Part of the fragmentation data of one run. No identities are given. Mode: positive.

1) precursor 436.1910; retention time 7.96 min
mz:
95.0867 121.1049 196.1676 214.0851 239.0983 241.1497 248.0868 263.1620 325.2790 327.1416
INTENSITY:
54 46 52 77 100 79 48 71 64 55

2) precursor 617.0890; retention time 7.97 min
mz:
207.0663 229.0492 246.0864 247.0581 305.2222 443.1100 469.2698 576.1912 589.2713 617.0907
INTENSITY:
100 57 39 78 47 66 53 71 47 57

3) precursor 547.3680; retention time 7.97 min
mz:
155.1115 212.0743 231.1033 265.1006 337.1876 365.8908 448.2453 491.1566 508.1153 547.3754
INTENSITY:
32 26 27 31 29 32 33 30 26 100

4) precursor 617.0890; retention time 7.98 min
mz:
114.0828 117.0589 171.0111 207.0692 228.2770 245.0419 471.2025 521.2706 560.1680 577.2188
INTENSITY:
18 27 19 18 100 20 30 18 21 30

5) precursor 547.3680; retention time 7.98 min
mz:
109.0659 207.0671 226.1046 335.2318 363.2586 418.8077 450.4177 457.1330 463.1370 547.3690
INTENSITY:
55 100 64 75 68 71 74 72 65 73

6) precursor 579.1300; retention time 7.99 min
mz:
149.0234 207.0659 208.0705 297.0426 355.0795 413.1262 414.1328 561.1367
INTENSITY:
51 100 7 3 12 21 5 4

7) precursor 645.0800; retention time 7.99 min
mz:
115.0750 117.0935 150.0359 161.1165 175.1457 233.1741 265.1124 457.1078 598.3539 629.4351
INTENSITY:
34 100 58 44 68 54 51 55 44 42

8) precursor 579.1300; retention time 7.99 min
mz:
149.0239 189.0575 207.0664 208.0695 355.0794 355.0955 413.1239 414.1277 561.1415
INTENSITY:
50 3 100 6 9 2 13 3 2

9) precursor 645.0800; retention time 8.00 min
mz:
117.0938 125.0980 188.9868 207.0705 236.0899 246.8116 319.1847 489.7621 570.3616 601.1461
INTENSITY:
50 41 30 100 31 23 46 56 63 34

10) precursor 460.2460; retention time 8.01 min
mz:
96.0584 119.0861 133.0681 135.0832 136.0903 265.1008 337.1252 379.1082 403.2393 430.2021
INTENSITY:
6 100 11 52 7 6 11 8 12 7

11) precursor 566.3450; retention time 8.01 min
mz:
119.0849 121.0689 152.1056 152.1209 207.0621 343.1310 418.1814 523.3033 526.3276 543.2763
INTENSITY:
50 63 100 47 49 76 72 67 49 51

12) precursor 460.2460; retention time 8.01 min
mz:
119.0870 128.1228 135.0786 159.1154 213.1286 283.3035 308.1532 333.2015 343.1558 380.1090
INTENSITY:
100 15 13 6 9 15 5 8 6 8

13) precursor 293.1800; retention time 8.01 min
mz:
138.0684 147.0825 151.0972 151.1178 192.1095 211.0673 264.2675 265.1827 275.1931 278.1942
INTENSITY:
58 75 49 51 56 100 51 51 63 56

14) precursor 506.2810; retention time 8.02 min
mz:
197.0453 265.1393 271.1347 347.1400 443.3748 450.1944 450.8210 465.0372 465.1673 466.2667
INTENSITY:
81 90 69 79 75 100 100 98 77 90

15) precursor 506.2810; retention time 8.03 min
mz:
90.0667 118.0874 205.1259 306.2086 353.1358 407.1702 424.3401 425.3164 463.3611 471.2269
INTENSITY:
44 38 34 58 38 100 69 56 38 46

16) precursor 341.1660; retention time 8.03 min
mz:
139.0052 157.0132 157.0540 164.0656 207.0768 263.1247 271.2188 278.2444 279.2755 281.1404
INTENSITY:
100 10 8 10 25 10 9 15 10 9

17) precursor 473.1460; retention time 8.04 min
mz:
279.1115 287.0830 292.2249 313.1581 345.1348 351.1428 356.2937 410.0065 413.1502 456.3497
INTENSITY:
38 100 32 97 41 33 35 35 100 35

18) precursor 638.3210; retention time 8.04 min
mz:
122.0790 150.1028 158.9663 416.9464 476.1754 591.2382 595.6107 609.3229 615.3164 638.3289
INTENSITY:
8 8 8 17 9 8 13 9 10 100

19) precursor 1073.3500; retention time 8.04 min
mz:
561.1780 683.2828 693.6255 856.9842 860.1458 894.0241 899.9971 998.9678 999.8508 1065.9072
INTENSITY:
68 60 49 100 58 65 58 56 100 61

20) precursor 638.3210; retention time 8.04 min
mz:
207.0645 251.9855 266.0116 278.1032 391.6613 414.1777 514.1902 560.2322 601.2954 627.8032
INTENSITY:
79 52 52 63 62 100 67 75 57 75

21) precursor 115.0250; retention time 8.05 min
mz:
63.0208 65.0404 75.0115 89.0385 89.0454 90.0445
INTENSITY:
15 15 11 100 27 18

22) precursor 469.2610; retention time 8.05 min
mz:
125.0620 166.1838 191.0405 209.1178 301.1324 387.2271 411.2001 412.1914 412.2054 426.3152
INTENSITY:
14 24 16 14 13 13 100 13 17 14

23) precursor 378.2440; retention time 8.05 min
mz:
94.0802 203.1492 229.0682 337.2346 338.2113 339.1939 345.9132 354.0200 359.1286 360.2990
INTENSITY:
43 54 46 41 45 70 47 42 100 55

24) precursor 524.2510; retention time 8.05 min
mz:
133.0942 209.0780 236.0266 241.0665 383.1826 383.2889 397.1447 425.2123 501.2862 524.2474
INTENSITY:
49 52 52 45 92 47 40 39 43 100

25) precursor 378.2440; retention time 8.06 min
mz:
145.1027 149.0360 175.0796 233.1541 258.1367 279.0992 279.1691 296.2062 319.2144 339.1967
INTENSITY:
17 17 14 17 21 14 16 100 25 15

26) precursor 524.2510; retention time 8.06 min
mz:
79.0526 116.0743 117.0707 238.1048 257.9594 281.0253 329.1602 353.2573 483.1099 487.0186
INTENSITY:
77 79 87 55 51 55 100 81 64 66

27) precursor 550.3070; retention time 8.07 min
mz:
112.0768 221.9370 259.1467 327.1906 403.1397 422.2454 428.2930 430.6823 491.7341 528.2547
INTENSITY:
52 56 77 79 75 75 100 54 87 58

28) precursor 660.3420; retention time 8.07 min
mz:
57.0716 265.1072 293.1615 311.1307 386.2925 486.1466 513.2915 603.8353 619.3322 660.3468
INTENSITY:
13 16 9 10 9 14 9 12 13 100

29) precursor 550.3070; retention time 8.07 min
mz:
167.1073 195.0986 285.7795 313.1361 364.0440 381.1450 385.0890 441.3508 474.2753 504.2504
INTENSITY:
100 41 33 40 29 29 45 40 33 38

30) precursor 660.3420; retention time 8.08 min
mz:
134.0875 157.0536 322.2121 455.0220 487.2339 541.7888 578.0273 611.7692 630.2105 660.3483
INTENSITY:
8 8 9 8 13 9 22 8 8 100

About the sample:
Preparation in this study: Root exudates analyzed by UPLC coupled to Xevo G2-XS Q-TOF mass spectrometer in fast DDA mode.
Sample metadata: run type: pooled QC
Project: CoverCrop RootExudates LCMS/MS DDA
